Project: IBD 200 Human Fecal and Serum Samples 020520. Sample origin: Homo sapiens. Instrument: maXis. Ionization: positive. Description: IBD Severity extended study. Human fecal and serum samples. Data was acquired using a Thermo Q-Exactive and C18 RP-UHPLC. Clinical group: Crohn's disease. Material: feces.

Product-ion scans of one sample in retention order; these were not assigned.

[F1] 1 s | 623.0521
289.942  5
331.954  7
351.961  7
353.955  6
393.970  18
413.976  10
415.971  11
455.989  14
457.984  4
475.994  19
477.990  35
478.990  6
540.007  100
541.007  10
558.016  32

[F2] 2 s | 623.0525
331.954  8
351.960  6
353.957  4
393.970  19
413.978  11
415.974  10
455.987  15
457.985  5
475.995  18
477.990  37
540.006  100
541.009  11
558.017  31

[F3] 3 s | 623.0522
289.942  5
331.954  7
351.960  6
393.971  19
413.976  11
415.973  12
455.986  16
457.981  4
475.994  17
477.989  34
540.006  100
541.007  10
558.017  26

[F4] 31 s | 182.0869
55.935  3
65.038  7
77.038  32
91.054  100
92.056  5
94.041  3
95.048  30
97.967  4
105.044  9
107.049  22
108.050  3
117.057  5
118.066  3
119.049  19
120.055  3
123.044  7
136.076  5

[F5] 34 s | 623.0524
125.990  5
289.945  5
331.953  8
351.959  7
393.970  17
413.978  11
415.973  14
455.988  18
457.985  6
475.993  22
477.989  37
478.987  5
540.006  100
541.008  11
558.017  35

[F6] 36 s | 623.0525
289.945  5
331.954  7
351.959  7
393.969  16
413.977  11
415.972  9
455.986  15
457.985  6
475.994  17
477.990  39
540.007  100
541.007  9
558.018  31

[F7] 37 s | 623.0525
289.944  5
331.954  9
351.961  6
393.972  15
413.977  11
415.972  11
455.986  19
457.984  5
475.994  19
477.989  36
478.990  5
540.006  100
541.008  12
558.016  31

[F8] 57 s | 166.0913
77.038  55
91.055  14
93.067  5
95.048  6
102.047  5
103.054  100
104.058  5
105.045  22
118.065  5
120.080  40
121.083  7

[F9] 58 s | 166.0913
77.038  54
78.041  4
79.055  7
91.054  18
93.070  8
95.049  7
102.045  5
103.054  100
104.056  6
105.045  19
118.064  4
119.072  4
120.080  39
121.083  4

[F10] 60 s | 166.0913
77.038  36
78.042  3
79.054  10
91.054  24
93.069  7
95.049  7
102.048  5
103.054  100
104.058  6
105.044  23
118.064  3
119.073  5
120.080  34
121.085  4

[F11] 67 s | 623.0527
331.955  8
351.961  8
393.971  13
413.978  10
415.971  12
455.986  16
475.993  19
477.990  40
540.006  100
541.011  11
558.016  32
559.019  5

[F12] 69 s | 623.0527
331.953  10
351.960  5
353.954  5
393.970  19
395.969  5
413.977  11
415.972  12
455.987  17
457.985  6
475.994  19
477.990  37
540.007  100
541.009  12
558.017  33

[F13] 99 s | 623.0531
331.953  10
351.960  7
393.971  16
413.976  11
415.972  14
455.987  17
457.982  6
475.993  22
477.989  43
540.005  100
541.010  9
558.017  30
559.019  5

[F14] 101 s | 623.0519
289.944  4
331.953  8
351.960  5
353.956  4
393.970  15
413.975  12
415.972  12
455.989  16
457.982  5
475.993  21
477.990  37
540.006  100
541.009  9
558.017  30

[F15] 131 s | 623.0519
289.942  6
290.928  4
331.956  8
351.961  7
353.953  5
393.970  18
413.979  10
415.973  10
455.986  17
457.986  6
475.994  16
477.989  39
478.982  4
540.006  100
541.008  13
558.017  35

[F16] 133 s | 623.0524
289.941  4
331.953  8
351.964  6
373.966  4
393.971  16
395.965  4
413.976  14
415.973  12
455.989  16
457.985  5
475.993  20
477.991  33
478.985  6
540.007  100
541.009  11
558.017  32

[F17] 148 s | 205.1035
91.053  18
93.060  5
115.054  73
116.058  16
117.056  42
118.064  100
119.070  5
130.064  38
131.069  8
132.081  19
138.966  10
142.064  23
143.072  84
144.079  15
146.059  41
170.058  17

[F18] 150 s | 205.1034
91.053  37
103.053  6
115.053  36
116.047  10
117.057  43
118.065  100
119.068  6
120.080  5
130.065  28
132.080  13
142.064  22
143.073  48
144.052  5
144.078  15
146.061  21

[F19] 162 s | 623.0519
331.951  7
351.961  6
393.971  20
413.976  11
415.971  13
455.987  15
457.983  6
475.995  18
477.989  38
540.005  100
541.010  11
558.016  33

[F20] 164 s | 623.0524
269.935  5
289.943  8
291.937  6
331.955  10
351.958  8
353.954  5
393.971  20
413.974  14
415.972  14
455.988  16
457.983  6
475.992  19
477.988  38
540.005  100
541.006  14
558.015  37
559.021  5

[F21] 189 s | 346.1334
70.064  7
84.081  6
94.064  10
119.059  24
124.078  7
136.072  7
154.031  100
155.042  11
156.028  10
228.069  23
229.072  9
235.092  6
239.115  9
240.104  6
313.142  14

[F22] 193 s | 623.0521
289.943  5
331.954  10
351.960  6
393.970  10
413.977  11
415.974  11
455.987  17
457.983  6
475.992  19
477.989  31
540.006  100
541.011  12
558.020  31

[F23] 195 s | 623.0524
289.943  5
331.953  11
351.959  5
353.955  5
373.963  4
393.971  17
413.976  11
415.973  10
455.986  15
456.991  4
457.983  4
475.991  21
477.988  39
540.006  100
541.011  11
558.017  35

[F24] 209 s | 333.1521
84.080  5
98.096  17
108.020  3
109.067  3
120.081  2
123.044  2
124.990  2
127.019  3
135.034  3
136.015  16
143.032  7
154.026  6
155.014  12
166.094  3
168.014  2
171.026  4
179.067  3
199.018  6
215.122  2
216.102  9
219.026  100
220.029  14
221.036  2
233.101  5
234.108  3
316.116  37
317.112  6

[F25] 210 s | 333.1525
81.069  5
98.096  13
127.017  4
136.014  12
143.029  2
155.014  6
171.024  9
172.028  3
199.020  5
216.102  3
219.026  100
220.026  7
233.103  5
316.114  28
317.117  6

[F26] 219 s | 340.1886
179.066  89
233.118  78
249.137  81
278.133  85
300.078  84
304.189  100

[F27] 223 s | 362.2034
133.086  100
160.072  68
316.691  69

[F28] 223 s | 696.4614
89.059  59
123.043  16
133.087  100
177.108  18
180.098  21
263.174  18
312.964  16
502.031  21

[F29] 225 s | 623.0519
331.955  9
353.954  5
393.970  15
413.977  10
415.973  11
455.988  17
457.984  6
475.993  19
477.989  35
540.006  100
541.010  11
558.016  31
559.023  5

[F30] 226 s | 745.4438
705.985  100

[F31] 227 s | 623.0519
125.989  4
269.936  5
289.942  5
290.928  4
311.945  4
331.954  8
351.960  8
353.955  5
393.971  18
395.962  4
413.976  11
415.973  15
455.987  16
457.982  6
475.993  20
477.989  38
478.989  5
540.006  100
541.012  10
558.016  32

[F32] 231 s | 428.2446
133.086  100
155.074  66
180.097  71
425.224  67

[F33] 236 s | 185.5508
80.050  9
81.033  5
92.049  6
94.064  2
106.064  28
107.072  37
108.043  4
108.081  14
122.060  6
133.038  2
134.047  18
136.076  61
137.016  27
137.076  3
138.024  9
165.012  4
166.019  100
167.020  7
168.016  2

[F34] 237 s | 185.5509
79.038  3
80.050  6
84.959  3
105.043  2
106.064  17
107.073  44
108.044  5
108.080  21
111.012  3
113.960  2
122.061  5
128.939  2
133.038  3
134.050  12
135.050  6
136.075  30
136.985  2
137.017  25
137.078  4
138.024  9
139.014  4
165.011  7
166.019  100
167.022  4
168.015  3

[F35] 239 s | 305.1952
67.053  8
91.054  5
93.069  5
95.085  19
96.082  5
104.063  5
106.065  8
107.073  7
108.080  44
110.095  6
119.062  5
120.081  32
121.088  27
122.095  8
123.067  5
124.078  34
125.078  6
138.091  18
139.004  5
148.075  6
162.088  7
166.085  19
180.101  100
191.034  6
200.109  5
217.168  7
228.136  7
245.165  19

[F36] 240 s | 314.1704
79.056  5
83.085  5
84.963  8
107.049  100
108.052  16
126.091  10
231.082  8
249.093  7

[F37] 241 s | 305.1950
79.053  3
81.058  3
93.069  8
95.085  11
96.077  3
106.064  3
107.071  7
108.081  36
109.084  4
110.091  4
120.080  30
121.088  20
122.095  7
124.075  33
134.095  8
138.090  25
160.106  3
162.091  10
166.086  13
168.101  4
173.116  4
180.102  100
181.107  9
182.119  3
217.167  5
231.124  6
232.134  4
245.164  4

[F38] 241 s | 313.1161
107.048  57
108.051  7
131.049  17
147.044  4
157.065  6
165.074  4
179.085  4
193.098  10
202.077  8
203.084  15
204.086  5
206.069  4
207.079  12
210.069  6
219.078  4
220.093  4
221.095  46
222.101  10
225.090  30
231.079  93
232.082  24
234.069  4
247.076  6
249.090  100
250.094  17
253.086  4
259.082  6
263.072  4

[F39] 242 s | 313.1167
77.036  3
107.048  22
131.051  11
179.085  9
182.074  3
193.100  9
197.093  4
202.074  6
203.085  30
206.074  7
207.081  9
208.080  4
219.080  4
220.088  3
221.095  39
222.099  9
223.076  4
225.090  33
231.081  100
232.083  26
233.090  6
234.072  3
248.085  4
249.090  85
250.096  6
253.084  5
259.086  4
277.083  4

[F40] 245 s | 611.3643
126.095  10
169.074  6
180.108  6
205.081  6
220.933  5
343.171  14
344.168  10
345.182  71
346.182  12
347.186  6
469.254  7
470.263  100
471.266  25
486.262  85
487.268  25
609.329  8

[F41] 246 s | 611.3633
111.045  7
180.101  12
188.913  6
343.176  5
344.177  7
345.179  40
346.186  8
432.498  6
470.265  100
471.269  42
486.259  45
487.272  8
488.267  5
609.320  11

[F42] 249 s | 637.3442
343.166  37
344.172  100
345.175  16
346.180  3
468.253  2
469.259  17
470.263  9
512.238  13
513.242  5

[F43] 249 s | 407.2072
58.996  81
83.086  81
123.085  100
123.857  89

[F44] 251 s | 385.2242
72.082  19
91.052  4
93.070  7
107.047  10
121.064  47
122.066  4
123.082  5
149.059  87
150.060  8
160.041  3
190.052  4
220.133  100
221.136  12
237.160  37
238.157  4
258.003  7

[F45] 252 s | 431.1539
96.079  3
98.062  3
100.076  3
114.091  4
123.039  2
142.937  2
183.064  3
218.022  2
237.017  4
248.093  6
249.091  2
281.026  2
283.080  2
301.030  100
302.035  14
318.057  2
330.057  3
331.106  3
358.085  3
384.099  9
413.127  8
413.986  2
414.114  82
414.234  3
415.116  17
416.120  2

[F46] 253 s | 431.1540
70.065  5
83.086  6
84.079  6
96.082  10
114.095  6
123.041  4
123.076  8
149.059  4
180.102  7
248.088  5
253.103  4
301.028  100
302.036  17
303.038  4
369.069  7
384.105  8
413.127  4
414.113  70
415.120  17
429.091  6

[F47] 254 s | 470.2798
83.085  9
110.071  14
126.089  7
153.028  5
156.077  15
166.084  14
178.083  6
180.102  17
182.091  9
205.083  5
251.096  5
271.161  5
272.152  6
285.162  12
303.175  5
335.145  5
344.170  16
345.180  100
346.187  20
387.073  5
435.104  20
436.106  6
447.095  6
468.161  17
468.308  8

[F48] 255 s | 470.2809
83.084  7
84.078  3
126.088  6
166.086  8
167.088  3
180.101  7
182.091  4
191.095  3
194.081  3
272.150  10
285.152  8
303.168  4
327.169  3
344.171  4
345.181  100
346.184  38
347.185  3
350.202  4
429.083  4
435.099  4
447.095  4
468.305  4

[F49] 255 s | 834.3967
180.100  100
181.107  9
211.098  6
305.184  33
306.193  9
530.193  22
655.104  5

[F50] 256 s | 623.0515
289.945  4
290.926  4
331.951  7
351.962  7
353.958  4
393.969  13
413.976  12
415.971  10
455.988  14
457.982  6
475.992  24
477.989  34
478.989  4
540.007  100
541.013  10
558.016  29
559.023  5

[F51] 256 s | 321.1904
83.085  15
93.059  6
97.067  3
108.080  100
109.084  7
126.092  19
132.082  4
134.094  4
136.075  78
137.078  8
148.079  3
150.091  69
151.090  6
166.084  3
168.099  28
169.105  3
172.112  3
178.086  9
179.088  5
180.096  4
195.096  5
196.098  14
233.169  4
275.176  3
